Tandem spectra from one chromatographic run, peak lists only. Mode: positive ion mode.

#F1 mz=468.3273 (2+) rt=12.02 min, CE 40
#Ion m/z|Relative
73.0283|0.12
89.0597|1.00
92.0828|0.10
103.0756|0.16
133.0856|0.08
154.4203|0.08
248.3156|0.08
249.1647|0.08
384.9821|0.08
683.5652|0.09

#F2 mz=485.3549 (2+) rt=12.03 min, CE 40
#Ion m/z|Relative
87.0440|0.14
87.0800|0.10
89.0595|1.00
101.0960|0.23
103.0756|0.13
133.0857|0.21
145.1218|0.13
159.1380|0.09
191.1275|0.09
203.1640|0.08

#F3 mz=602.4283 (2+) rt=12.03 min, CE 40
#Ion m/z|Relative
87.0440|0.14
89.0596|1.00
101.0599|0.08
101.0961|0.21
103.0757|0.11
133.0854|0.27
145.1223|0.17
147.1017|0.09
177.1118|0.09
191.1274|0.07

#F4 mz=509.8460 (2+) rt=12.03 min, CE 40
#Ion m/z|Relative
89.0594|1.00
101.0961|0.12
103.0756|0.14
145.1220|0.10
639.3915|0.19
741.4576|0.13
785.4846|0.18
799.5027|0.12
843.5224|0.35
887.5543|0.41

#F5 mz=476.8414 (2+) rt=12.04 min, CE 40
#Ion m/z|Relative
83.0858|0.06
87.0440|0.08
89.0596|1.00
101.0965|0.21
103.0755|0.26
133.0861|0.22
145.1234|0.06
147.1019|0.06
159.1384|0.07
203.1640|0.06

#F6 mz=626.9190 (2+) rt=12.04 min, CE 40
#Ion m/z|Relative
89.0596|1.00
133.0855|0.20
159.1382|0.20
177.1118|0.24
182.7098|0.19
777.0722|0.19
876.0984|0.21
931.5582|0.23
975.6010|0.33

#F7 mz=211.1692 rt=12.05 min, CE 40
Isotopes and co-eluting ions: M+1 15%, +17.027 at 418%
#Ion m/z|Relative
57.0252|0.13
57.4011|0.13
81.8263|0.17
88.9529|1.00
95.0856|0.15
134.7826|0.14

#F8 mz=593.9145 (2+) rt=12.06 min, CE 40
#Ion m/z|Relative
87.0442|0.27
89.0596|1.00
101.0596|0.06
101.0961|0.19
103.0751|0.17
133.0855|0.30
145.1225|0.07
147.1014|0.07
177.1118|0.13
203.1639|0.05

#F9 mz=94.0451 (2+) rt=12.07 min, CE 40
#Ion m/z|Relative
59.5214|0.17
68.5265|0.14
71.0291|1.00
71.5297|0.13
72.0280|0.06
80.0344|0.55
80.5351|0.09
81.0331|0.04
82.5370|0.13
100.0242|0.05

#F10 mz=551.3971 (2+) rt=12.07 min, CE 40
#Ion m/z|Relative
87.0440|0.12
89.0596|1.00
101.4858|0.07
103.0752|0.12
133.0860|0.26
145.1221|0.07
240.3857|0.07
444.0796|0.07
917.3686|0.08
1017.4647|0.08

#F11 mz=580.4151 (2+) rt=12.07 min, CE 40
#Ion m/z|Relative
87.0440|0.13
89.0596|1.00
101.0960|0.21
103.0752|0.13
133.0854|0.23
145.1218|0.21
147.1017|0.11
159.1382|0.09
177.1119|0.07
189.1477|0.12

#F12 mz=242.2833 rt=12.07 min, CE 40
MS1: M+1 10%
#Ion m/z|Relative
57.0700|1.00
69.1281|0.55
72.4709|0.65
120.2490|0.57
242.2823|0.99

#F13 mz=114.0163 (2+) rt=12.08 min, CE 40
#Ion m/z|Relative
59.5213|0.10
68.5264|0.07
71.0291|1.00
71.5296|0.07
74.0599|0.06
80.0344|0.53
82.5371|0.18
91.0008|0.06
99.0059|0.08
100.0242|0.05

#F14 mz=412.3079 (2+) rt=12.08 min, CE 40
#Ion m/z|Relative
57.9618|0.06
59.0494|1.00
89.0595|0.34
101.4848|0.06
101.8505|0.07
107.0679|0.07
133.4889|0.08
281.8170|0.08
319.1928|0.08
349.1401|0.08

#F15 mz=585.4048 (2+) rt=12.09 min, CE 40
#Ion m/z|Relative
87.0441|0.17
89.0594|1.00
92.0833|0.25
101.0598|0.13
133.0861|0.49
177.1119|0.19
555.7470|0.13
952.3698|0.14
965.3914|0.16
1147.7368|0.27

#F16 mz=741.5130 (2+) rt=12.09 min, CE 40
#Ion m/z|Relative
118.4460|0.70
122.9255|0.72
133.0853|1.00
230.7611|0.81
481.5956|0.80
734.2466|0.77

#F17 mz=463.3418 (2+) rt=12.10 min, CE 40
#Ion m/z|Relative
73.0283|0.11
87.0440|0.16
89.0596|1.00
101.0961|0.24
103.0755|0.16
133.0856|0.23
145.1221|0.17
147.1018|0.13
159.1386|0.16
191.1276|0.10

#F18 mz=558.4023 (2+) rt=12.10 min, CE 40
#Ion m/z|Relative
87.0442|0.13
89.0596|1.00
101.0595|0.08
101.0960|0.22
103.0755|0.10
133.0857|0.19
145.1221|0.19
147.1018|0.07
177.1119|0.08
189.1480|0.11

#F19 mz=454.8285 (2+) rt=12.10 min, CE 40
#Ion m/z|Relative
73.0283|0.08
87.0440|0.21
89.0595|1.00
101.0964|0.24
103.0751|0.19
133.0861|0.20
145.1220|0.06
147.1017|0.07
159.1383|0.10
177.1117|0.08

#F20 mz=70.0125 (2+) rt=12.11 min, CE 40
#Ion m/z|Relative
92.0827|1.00

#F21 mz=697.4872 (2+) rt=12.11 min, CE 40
#Ion m/z|Relative
101.0957|0.40
103.0751|0.18
133.0855|1.00
145.1220|0.44
147.1012|0.16
159.1384|0.16
177.1120|0.36
189.1480|0.19
191.1287|0.15
203.1628|0.20

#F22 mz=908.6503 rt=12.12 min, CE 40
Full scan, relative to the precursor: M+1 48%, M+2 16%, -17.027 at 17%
#Ion m/z|Relative
89.0595|1.00
103.0751|0.60
398.8177|0.60
429.6775|0.58
431.0642|0.59
463.8344|0.68
562.0906|0.55
575.3780|0.56
592.3211|0.60
699.5564|0.63

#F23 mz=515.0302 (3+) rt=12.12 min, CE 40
#Ion m/z|Relative
120.4392|0.25
133.0856|1.00
191.1260|0.24
197.3586|0.24
439.1975|0.26
446.6186|0.25
491.8774|0.26
491.9500|0.26
1035.0994|0.35
1469.4303|0.29

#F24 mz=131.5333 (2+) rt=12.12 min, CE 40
#Ion m/z|Relative
87.0040|0.09
88.0043|0.54
89.0021|0.15
97.0096|1.00
98.0072|0.28
99.5121|0.23
106.0146|0.15
108.5174|0.11
115.9638|0.18
133.9745|0.16

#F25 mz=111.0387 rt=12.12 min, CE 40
#Ion m/z|Relative
56.9650|0.05
87.0040|0.73
88.0042|0.78
89.0021|0.12
96.0095|0.22
97.0096|1.00
98.0073|0.21
106.0147|0.13

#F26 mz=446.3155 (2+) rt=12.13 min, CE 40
#Ion m/z|Relative
70.5068|0.10
73.0286|0.17
89.0597|1.00
103.0755|0.16
128.8239|0.09
131.1572|0.10
352.5026|0.13
570.2027|0.11
681.0750|0.12

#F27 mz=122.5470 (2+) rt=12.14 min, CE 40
#Ion m/z|Relative
56.9651|0.71
58.5048|0.08
67.5100|0.33
70.0126|0.06
76.5151|0.37
79.0179|0.72
88.0231|1.00
90.5258|0.07
97.0285|0.09
99.5310|0.07

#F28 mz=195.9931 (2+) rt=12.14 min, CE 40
#Ion m/z|Relative
51.9402|0.23
67.9352|0.25
72.9370|0.24
85.9453|0.30
102.9482|0.41
113.9640|0.81
131.9741|0.33
149.9613|0.38
155.9743|1.00
167.9729|0.26

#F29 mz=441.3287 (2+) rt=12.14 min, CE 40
#Ion m/z|Relative
73.0285|0.10
83.0856|0.11
87.0803|0.06
89.0596|1.00
101.0963|0.24
103.0755|0.18
133.0854|0.10
145.1221|0.21
147.1010|0.06
159.1382|0.10

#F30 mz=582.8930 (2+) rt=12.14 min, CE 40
#Ion m/z|Relative
89.0597|1.00
103.0752|0.39
133.0860|0.15
159.1376|0.11
785.4836|0.38
799.5024|0.13
887.5400|0.42
931.5638|0.15
1030.3285|0.11
1033.6360|0.17

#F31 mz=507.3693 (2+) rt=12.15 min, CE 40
#Ion m/z|Relative
87.0440|0.10
89.0596|1.00
101.0956|0.14
103.0751|0.14
115.1116|0.10
133.0855|0.35
147.1012|0.11
205.1433|0.08
258.0254|0.08
702.3022|0.09

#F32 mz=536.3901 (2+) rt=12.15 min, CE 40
#Ion m/z|Relative
87.0441|0.11
87.0803|0.07
89.0596|1.00
101.0960|0.17
103.0753|0.12
133.0853|0.15
145.1219|0.22
177.1119|0.08
189.1482|0.08
191.1274|0.07

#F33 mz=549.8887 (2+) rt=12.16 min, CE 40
#Ion m/z|Relative
87.0441|0.14
89.0596|1.00
101.0965|0.15
103.0756|0.14
133.0858|0.22
145.1222|0.13
147.1018|0.12
159.1377|0.05
191.1276|0.05
203.1650|0.04

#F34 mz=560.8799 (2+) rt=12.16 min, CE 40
#Ion m/z|Relative
89.0596|1.00
101.0961|0.33
145.1219|0.15
741.4516|0.17
799.5005|0.34
843.5339|0.33
844.5239|0.14
887.5488|0.13
945.5884|0.17
989.6078|0.14

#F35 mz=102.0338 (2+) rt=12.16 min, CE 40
#Ion m/z|Relative
56.9651|0.46
59.0606|0.21
60.0448|1.00
61.0398|0.15
67.5100|0.19
76.5150|0.19
79.0179|0.10
85.5203|0.05
88.0230|0.18

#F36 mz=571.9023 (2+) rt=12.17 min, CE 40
#Ion m/z|Relative
87.0441|0.13
89.0596|1.00
101.0962|0.09
103.0755|0.27
133.0856|0.36
159.1375|0.15
357.6787|0.08
509.2549|0.08
1053.2919|0.08
1067.8018|0.08

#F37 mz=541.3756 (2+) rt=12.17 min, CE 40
#Ion m/z|Relative
87.0440|0.10
89.0596|1.00
101.0595|0.11
101.0960|0.14
103.0751|0.09
133.0859|0.16
147.1019|0.09
177.1118|0.10
184.0725|0.13
1059.6909|0.12

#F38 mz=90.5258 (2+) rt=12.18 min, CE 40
#Ion m/z|Relative
53.7473|0.83
112.9692|1.00
152.5612|0.86
171.9714|0.82

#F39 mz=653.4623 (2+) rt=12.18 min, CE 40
#Ion m/z|Relative
101.0599|0.28
101.0961|0.52
103.0756|0.37
133.0855|1.00
145.1219|0.62
147.1011|0.13
177.1119|0.38
189.1491|0.24
191.1274|0.30
203.1637|0.30

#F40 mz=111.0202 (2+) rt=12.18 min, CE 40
#Ion m/z|Relative
87.0040|0.72
88.0043|0.72
96.0095|0.24
97.0095|1.00
98.0070|0.22
106.0147|0.21
113.9640|0.28
115.9641|0.38
131.9741|0.20
133.9751|0.23

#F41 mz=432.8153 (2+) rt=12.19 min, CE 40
#Ion m/z|Relative
87.0440|0.12
87.0802|0.09
89.0595|1.00
101.0960|0.14
103.0755|0.33
133.0856|0.13
147.1021|0.10
159.1378|0.12
339.1138|0.09
460.5203|0.10

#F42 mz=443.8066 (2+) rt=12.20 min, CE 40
#Ion m/z|Relative
89.0596|0.34
92.0754|0.28
101.0961|0.30
330.1958|0.18
551.3395|0.20
609.3777|0.84
653.4047|0.68
711.4396|0.65
755.4772|1.00
756.4739|0.21

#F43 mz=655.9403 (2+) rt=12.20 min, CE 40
#Ion m/z|Relative
101.0961|0.36
103.0755|0.38
133.0860|0.51
210.0191|0.30
901.5587|0.30
961.2097|0.33
989.6182|1.00
1033.6367|0.38
1091.6617|0.35
1135.7086|0.52

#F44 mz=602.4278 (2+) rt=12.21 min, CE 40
#Ion m/z|Relative
87.0440|0.24
89.0595|1.00
101.0600|0.12
101.0962|0.09
103.0752|0.14
133.0856|0.32
159.1373|0.08
177.1120|0.12
252.2842|0.07
934.5411|0.08

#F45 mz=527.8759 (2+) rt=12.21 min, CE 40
#Ion m/z|Relative
87.0440|0.08
87.0804|0.07
89.0596|1.00
101.0957|0.24
103.0755|0.24
133.0856|0.20
145.1219|0.16
147.1011|0.06
159.1383|0.15
203.1638|0.08

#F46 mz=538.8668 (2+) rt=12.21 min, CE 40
#Ion m/z|Relative
89.0596|1.00
101.0962|0.33
145.1226|0.15
653.4056|0.14
755.4773|0.38
799.5005|0.54
843.5233|0.19
857.5356|0.14
901.5684|0.24
945.5894|0.28

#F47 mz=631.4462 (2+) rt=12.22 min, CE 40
#Ion m/z|Relative
89.0595|1.00
101.0960|0.19
103.0754|0.16
133.0858|0.21
145.1222|0.20
147.1012|0.10
159.1382|0.14
177.1110|0.11
189.1476|0.10
203.1635|0.12

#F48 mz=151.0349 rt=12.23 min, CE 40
#Ion m/z|Relative
78.9990|0.06
87.0040|0.06
88.0043|0.81
97.0096|1.00
106.0147|0.11
111.0201|0.09
115.9638|0.26
116.9722|0.11
133.9743|0.14
138.9799|0.04

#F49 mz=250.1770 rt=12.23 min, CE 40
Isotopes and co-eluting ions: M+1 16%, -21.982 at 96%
#Ion m/z|Relative
74.5566|0.14
82.3624|0.16
95.8953|0.15
98.0248|0.14
100.2073|0.14
147.6231|0.18
250.1777|1.00

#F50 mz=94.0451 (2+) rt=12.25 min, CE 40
#Ion m/z|Relative
59.5214|0.17
68.5265|0.11
71.0291|1.00
71.5298|0.16
72.0280|0.06
80.0344|0.51
80.5350|0.08
82.5371|0.11
100.0243|0.04

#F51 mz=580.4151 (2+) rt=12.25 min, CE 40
#Ion m/z|Relative
87.0441|0.22
89.0596|1.00
101.0596|0.11
103.0755|0.28
117.0916|0.05
133.0856|0.34
147.1019|0.10
159.1383|0.09
173.1531|0.06
177.1117|0.09

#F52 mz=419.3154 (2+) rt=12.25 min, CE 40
#Ion m/z|Relative
59.0494|1.00
87.0441|0.11
87.0803|0.05
89.0596|0.54
92.0833|0.10
101.0599|0.07
101.0961|0.20
103.0755|0.19
133.0861|0.12
159.1382|0.14

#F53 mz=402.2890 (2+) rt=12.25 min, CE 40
#Ion m/z|Relative
57.0702|0.31
59.0494|1.00
88.3389|0.09
89.0596|0.50
103.0750|0.11
126.2316|0.08
139.9360|0.09
196.8652|0.09
199.7131|0.10
469.0311|0.09

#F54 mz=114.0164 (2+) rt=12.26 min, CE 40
#Ion m/z|Relative
59.5213|0.09
62.0239|0.05
68.5264|0.06
71.0291|1.00
71.5298|0.06
74.0599|0.06
80.0343|0.41
82.5371|0.16
90.0008|0.06
99.0059|0.08

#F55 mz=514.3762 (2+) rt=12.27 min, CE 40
#Ion m/z|Relative
73.0284|0.09
87.0441|0.15
89.0596|1.00
101.0599|0.10
101.0959|0.24
103.0752|0.23
133.0855|0.22
145.1219|0.14
147.1018|0.11
159.1383|0.12

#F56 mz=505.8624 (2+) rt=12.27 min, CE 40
#Ion m/z|Relative
73.0286|0.12
87.0440|0.16
89.0595|1.00
101.0595|0.10
101.0960|0.23
103.0756|0.16
133.0858|0.27
145.1221|0.15
147.1017|0.09
177.1120|0.11

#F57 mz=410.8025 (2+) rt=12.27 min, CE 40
#Ion m/z|Relative
59.0494|1.00
89.0596|0.70
103.0752|0.15
133.0862|0.10
147.1004|0.09
159.4742|0.08
235.4950|0.09
379.2551|0.08
454.1821|0.09
784.4224|0.09

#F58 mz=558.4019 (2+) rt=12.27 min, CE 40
#Ion m/z|Relative
87.0441|0.16
89.0596|1.00
101.0600|0.07
101.0962|0.07
103.0756|0.22
133.0855|0.29
147.1020|0.08
159.1378|0.15
177.1115|0.08
191.1276|0.07

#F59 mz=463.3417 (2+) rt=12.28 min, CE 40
#Ion m/z|Relative
89.0596|1.00
103.0754|0.40
133.0854|0.14
147.1004|0.15
159.1382|0.10
189.5819|0.12
309.1932|0.10
368.7625|0.10
659.7050|0.12
661.7661|0.12

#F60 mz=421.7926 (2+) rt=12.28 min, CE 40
#Ion m/z|Relative
59.0495|1.00
89.0595|0.18
95.5175|0.14
186.1230|0.13
219.4325|0.13
336.0990|0.12
362.6967|0.13
383.8200|0.14
609.3773|0.53
711.4390|0.60

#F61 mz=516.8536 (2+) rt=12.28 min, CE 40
#Ion m/z|Relative
86.0964|0.18
89.0595|1.00
92.0762|0.20
101.0961|0.29
184.0735|0.29
653.4061|0.37
755.4697|0.49
799.4933|0.46
813.5115|0.34
857.5417|0.33

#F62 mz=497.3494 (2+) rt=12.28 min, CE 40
#Ion m/z|Relative
86.0963|0.08
87.0440|0.29
89.0596|1.00
101.0599|0.14
103.0752|0.17
133.0862|0.37
171.8014|0.10
412.7546|0.10
640.5193|0.09
950.5029|0.09

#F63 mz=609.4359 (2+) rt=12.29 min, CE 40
#Ion m/z|Relative
87.0441|0.18
89.0596|1.00
101.0598|0.11
101.0961|0.24
103.0750|0.18
133.0855|0.24
145.1218|0.21
147.1015|0.11
177.1119|0.10
203.1641|0.11

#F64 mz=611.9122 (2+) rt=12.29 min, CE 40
#Ion m/z|Relative
87.0441|0.23
89.0595|1.00
101.0961|0.26
103.0752|0.15
133.0856|0.28
145.1228|0.15
843.5338|0.14
857.5387|0.12
1003.6286|0.10
1047.6589|0.13

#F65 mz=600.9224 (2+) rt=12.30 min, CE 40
#Ion m/z|Relative
87.0441|0.18
89.0596|1.00
101.0957|0.06
103.0755|0.15
133.0859|0.29
145.1219|0.06
147.1012|0.06
159.1376|0.05
191.1273|0.08
203.1638|0.05

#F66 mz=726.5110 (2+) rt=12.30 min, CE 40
#Ion m/z|Relative
101.0962|0.37
133.0861|1.00
145.1221|0.55
159.1384|0.31
177.1117|0.27
191.1273|0.32
203.1642|0.27
266.9527|0.24
537.8309|0.28
1343.7043|0.28

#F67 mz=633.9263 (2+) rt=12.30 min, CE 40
#Ion m/z|Relative
89.0596|1.00
133.0859|0.24
159.1383|0.18
417.1821|0.13
931.5837|0.20
975.8129|0.14
989.6211|0.23
1033.6418|0.54
1034.2631|0.13
1034.6727|0.14

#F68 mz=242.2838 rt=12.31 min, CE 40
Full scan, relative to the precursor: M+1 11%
#Ion m/z|Relative
57.0702|1.00
90.1119|0.53
92.0754|0.99
115.9288|0.52
211.0569|0.96
226.0802|0.74
242.2823|0.59

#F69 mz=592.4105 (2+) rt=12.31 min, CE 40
#Ion m/z|Relative
87.0441|0.09
89.0596|1.00
101.0961|0.07
103.0752|0.17
133.0855|0.22
147.1017|0.07
185.0625|0.05
462.5494|0.06
613.6299|0.05
910.9890|0.06

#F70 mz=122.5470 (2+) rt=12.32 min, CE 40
#Ion m/z|Relative
56.9650|0.79
58.5048|0.10
67.5100|0.35
70.0125|0.08
76.5150|0.40
79.0179|0.75
88.0231|1.00
90.5259|0.06
97.0285|0.09
99.5309|0.09

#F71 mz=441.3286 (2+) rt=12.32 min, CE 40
#Ion m/z|Relative
87.0445|0.11
89.0595|1.00
101.0600|0.13
103.0751|0.42
112.2339|0.10
133.0855|0.18
159.1392|0.15
198.8563|0.10
215.5484|0.10
336.9717|0.11

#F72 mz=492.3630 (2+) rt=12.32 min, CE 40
#Ion m/z|Relative
87.0440|0.12
89.0596|1.00
101.0961|0.21
103.0755|0.19
104.1070|0.15
133.0862|0.16
145.1222|0.17
159.1378|0.12
184.0729|0.15
203.1636|0.13

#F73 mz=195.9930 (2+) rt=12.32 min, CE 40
#Ion m/z|Relative
51.9403|0.29
68.9429|0.28
72.9370|0.53
92.0762|0.31
102.9482|0.28
113.9635|0.58
125.9637|0.64
131.9741|0.50
149.9620|0.56
155.9740|1.00

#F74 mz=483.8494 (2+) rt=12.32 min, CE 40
#Ion m/z|Relative
87.0440|0.18
87.0803|0.09
89.0596|1.00
101.0961|0.28
103.0755|0.24
133.0855|0.12
145.1221|0.20
147.1010|0.21
159.1376|0.09
203.1638|0.11

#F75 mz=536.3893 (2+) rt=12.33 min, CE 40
#Ion m/z|Relative
87.0441|0.15
89.0596|1.00
101.0599|0.15
101.0958|0.12
103.0755|0.20
115.1120|0.11
133.0856|0.30
147.1018|0.12
159.1380|0.20
191.1273|0.10

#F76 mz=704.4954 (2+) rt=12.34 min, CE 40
#Ion m/z|Relative
101.0962|0.14
103.0749|0.12
124.9997|0.25
133.0858|0.21
145.1222|0.11
147.1019|0.06
159.1382|0.12
177.1118|0.11
184.0732|1.00
203.1639|0.06

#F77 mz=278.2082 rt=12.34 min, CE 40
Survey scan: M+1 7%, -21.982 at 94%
#Ion m/z|Relative
83.1098|0.13
129.8428|0.13
263.8034|0.16
274.8062|0.16
278.2065|1.00

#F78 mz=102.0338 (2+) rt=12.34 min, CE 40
#Ion m/z|Relative
56.9650|0.47
58.5050|0.04
59.0606|0.16
60.0447|1.00
61.0398|0.13
61.0480|0.07
67.5099|0.20
76.5152|0.21
79.0178|0.17
88.0234|0.16

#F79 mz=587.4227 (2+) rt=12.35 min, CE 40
#Ion m/z|Relative
87.0441|0.18
89.0596|1.00
101.0961|0.25
103.0753|0.17
133.0858|0.22
145.1218|0.15
147.1018|0.09
159.1385|0.14
191.1275|0.09
203.1644|0.11

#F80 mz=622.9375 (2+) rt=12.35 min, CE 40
#Ion m/z|Relative
87.0442|0.13
89.0595|1.00
103.0756|0.11
115.1116|0.12
133.0857|0.35
159.1378|0.16
177.1126|0.14
336.0754|0.11
557.5218|0.13
642.7107|0.13

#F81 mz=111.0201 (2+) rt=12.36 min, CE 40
#Ion m/z|Relative
87.0040|0.77
88.0043|0.70
96.0095|0.25
97.0095|1.00
98.0074|0.29
106.0147|0.22
113.9633|0.28
115.9641|0.46
116.9718|0.17
131.9742|0.22

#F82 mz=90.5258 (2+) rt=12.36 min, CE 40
#Ion m/z|Relative
53.4225|0.88
62.8131|0.95
67.8144|0.96
181.3294|1.00

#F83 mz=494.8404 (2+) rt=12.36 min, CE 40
#Ion m/z|Relative
89.0597|1.00
101.0961|0.35
103.0756|0.27
159.1375|0.30
653.4050|0.67
711.4459|0.73
755.4698|0.93
756.4755|0.24
813.5125|0.51
857.5417|0.72

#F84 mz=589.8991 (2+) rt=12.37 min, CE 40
#Ion m/z|Relative
89.0596|1.00
101.0965|0.15
103.0752|0.32
145.1219|0.14
755.4706|0.17
799.5007|0.18
857.5428|0.34
901.5575|0.44
1003.6331|0.12
1047.6578|0.31

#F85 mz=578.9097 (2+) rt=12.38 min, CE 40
#Ion m/z|Relative
87.0441|0.19
89.0596|1.00
101.0962|0.09
103.0756|0.19
133.0855|0.24
145.1227|0.07
147.1019|0.07
159.1376|0.17
177.1128|0.07
191.1274|0.08

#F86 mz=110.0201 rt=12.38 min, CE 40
#Ion m/z|Relative
72.9370|0.07
87.0040|1.00
88.0042|0.15
96.0095|0.28
97.0095|0.34

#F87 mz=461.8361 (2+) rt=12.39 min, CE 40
#Ion m/z|Relative
87.0441|0.14
87.0802|0.08
89.0596|1.00
101.0958|0.29
103.0751|0.23
133.0858|0.10
145.1226|0.23
147.1013|0.11
159.1385|0.09
189.1467|0.07

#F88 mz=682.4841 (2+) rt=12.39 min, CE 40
#Ion m/z|Relative
101.0596|0.19
101.0961|0.51
103.0757|0.60
131.1062|0.15
133.0857|1.00
145.1220|0.47
147.1017|0.33
159.1383|0.42
177.1119|0.19
203.1638|0.45

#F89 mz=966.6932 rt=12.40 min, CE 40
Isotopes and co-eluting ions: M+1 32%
#Ion m/z|Relative
92.0759|0.88
121.9769|0.67
138.8764|0.73
159.8138|0.80
210.7953|0.85
372.6612|1.00
661.8257|0.82
934.3396|0.88

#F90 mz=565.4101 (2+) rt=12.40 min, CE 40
#Ion m/z|Relative
87.0441|0.15
89.0596|1.00
101.0599|0.08
101.0960|0.19
103.0754|0.14
133.0853|0.17
145.1220|0.18
147.1017|0.09
159.1384|0.12
203.1638|0.11

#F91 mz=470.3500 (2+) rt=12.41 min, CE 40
#Ion m/z|Relative
87.0441|0.15
87.0804|0.12
89.0596|1.00
101.0960|0.32
103.0754|0.32
133.0853|0.16
145.1221|0.13
147.1017|0.16
159.1381|0.23
203.1638|0.16

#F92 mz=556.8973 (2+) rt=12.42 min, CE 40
#Ion m/z|Relative
87.0440|0.08
89.0595|1.00
101.0965|0.22
103.0755|0.21
133.0860|0.22
145.1221|0.08
147.1020|0.07
159.1385|0.07
177.1118|0.07
191.1285|0.06

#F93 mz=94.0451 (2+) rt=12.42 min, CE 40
#Ion m/z|Relative
59.5213|0.18
68.5265|0.13
71.0291|1.00
71.5299|0.10
72.0279|0.08
80.0344|0.57
80.5350|0.10
82.5371|0.17
100.0243|0.05
118.0349|0.05

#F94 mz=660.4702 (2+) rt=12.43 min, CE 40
#Ion m/z|Relative
101.0592|0.34
101.0961|0.38
103.0755|0.54
131.1068|0.19
133.0855|1.00
145.1220|0.46
147.1017|0.44
159.1378|0.54
191.1273|0.34
203.1639|0.30

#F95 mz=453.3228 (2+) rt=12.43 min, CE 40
#Ion m/z|Relative
89.0597|1.00
92.0836|0.16
103.0755|0.16
133.0854|0.14
179.1022|0.10
200.8424|0.09
219.7901|0.09
285.5121|0.10
506.7222|0.10
587.4229|0.11

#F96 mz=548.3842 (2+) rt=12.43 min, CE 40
#Ion m/z|Relative
87.0440|0.09
89.0595|1.00
103.0756|0.10
133.0861|0.27
145.1222|0.06
147.1019|0.07
379.2224|0.06
382.9129|0.06
625.2615|0.07
1029.3607|0.07

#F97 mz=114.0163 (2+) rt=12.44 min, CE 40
#Ion m/z|Relative
59.5214|0.11
68.5265|0.09
71.0291|1.00
71.5297|0.06
80.0344|0.57
82.5371|0.19
90.0003|0.07
91.0007|0.08
99.0060|0.08
100.0059|0.10

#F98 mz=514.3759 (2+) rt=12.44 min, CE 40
#Ion m/z|Relative
73.0286|0.11
87.0438|0.09
89.0595|1.00
101.0964|0.08
103.0751|0.42
115.1117|0.10
133.0855|0.31
146.5962|0.08
159.1377|0.08
668.5892|0.08

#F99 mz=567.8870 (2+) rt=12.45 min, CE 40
#Ion m/z|Relative
87.0441|0.14
89.0596|1.00
101.0961|0.23
103.0752|0.29
133.0855|0.34
184.0733|0.21
799.5016|0.22
857.5258|0.30
901.5671|0.22
1003.6322|0.29

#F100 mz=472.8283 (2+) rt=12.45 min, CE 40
#Ion m/z|Relative
89.0596|1.00
103.0751|0.40
226.9648|0.22
268.0062|0.22
609.3831|0.81
653.4105|0.34
667.4255|0.79
711.4466|0.89
769.4832|0.96
813.5154|0.41

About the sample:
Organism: Canis lupus familiaris
Mass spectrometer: Thermo Q Exactive Orbitrap
Run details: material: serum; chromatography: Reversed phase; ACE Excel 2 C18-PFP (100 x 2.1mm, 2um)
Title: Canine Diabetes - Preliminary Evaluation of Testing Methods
